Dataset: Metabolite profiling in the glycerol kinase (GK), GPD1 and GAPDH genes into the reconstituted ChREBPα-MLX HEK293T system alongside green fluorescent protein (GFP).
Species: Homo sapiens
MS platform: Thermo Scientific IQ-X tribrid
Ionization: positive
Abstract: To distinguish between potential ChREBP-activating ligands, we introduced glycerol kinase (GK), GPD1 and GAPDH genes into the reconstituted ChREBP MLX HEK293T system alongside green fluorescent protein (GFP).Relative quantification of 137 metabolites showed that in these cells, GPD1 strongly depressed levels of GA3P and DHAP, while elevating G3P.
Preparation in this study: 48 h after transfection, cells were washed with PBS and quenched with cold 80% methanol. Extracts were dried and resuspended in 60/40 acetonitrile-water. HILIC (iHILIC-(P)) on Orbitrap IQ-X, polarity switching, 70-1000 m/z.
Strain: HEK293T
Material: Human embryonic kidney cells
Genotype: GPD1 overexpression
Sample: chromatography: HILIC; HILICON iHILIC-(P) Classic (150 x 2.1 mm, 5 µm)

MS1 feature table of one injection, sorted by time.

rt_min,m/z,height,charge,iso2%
17.39,104.071,3.1e5,-,-
17.42,129.066,5.8e4,-,-
17.50,229.103,1.9e5,-,-
17.50,306.265,4.3e4,-,-
17.50,421.174,3.7e4,-,-
17.52,310.202,5.5e4,1,-
17.55,155.155,3.9e4,-,-
17.61,97.991,4.1e4,-,-
17.63,343.146,3.5e4,2,-
17.66,213.099,1.1e5,1,-
17.74,88.076,1.5e5,-,-
17.74,149.024,5.3e4,1,-
17.77,214.091,6.9e4,1,-
17.79,194.085,1.4e5,-,-
17.79,239.139,1.2e5,-,-
17.79,194.154,6.9e4,-,-
17.79,159.077,4.8e4,-,-
17.79,279.160,4.2e4,1,-
17.79,70.065,3.9e4,-,-
17.82,241.155,5.0e4,-,-
17.85,152.022,5.1e4,-,-
17.85,190.108,3.5e4,-,-
17.90,104.107,9.7e4,-,-
17.90,194.118,9.0e4,-,-
17.90,114.055,3.5e4,-,-
17.93,123.041,1.7e5,-,-
17.93,115.070,6.4e4,1,-
17.93,135.102,5.7e4,-,-
17.96,163.133,4.4e4,-,-
17.96,144.066,3.5e4,-,-
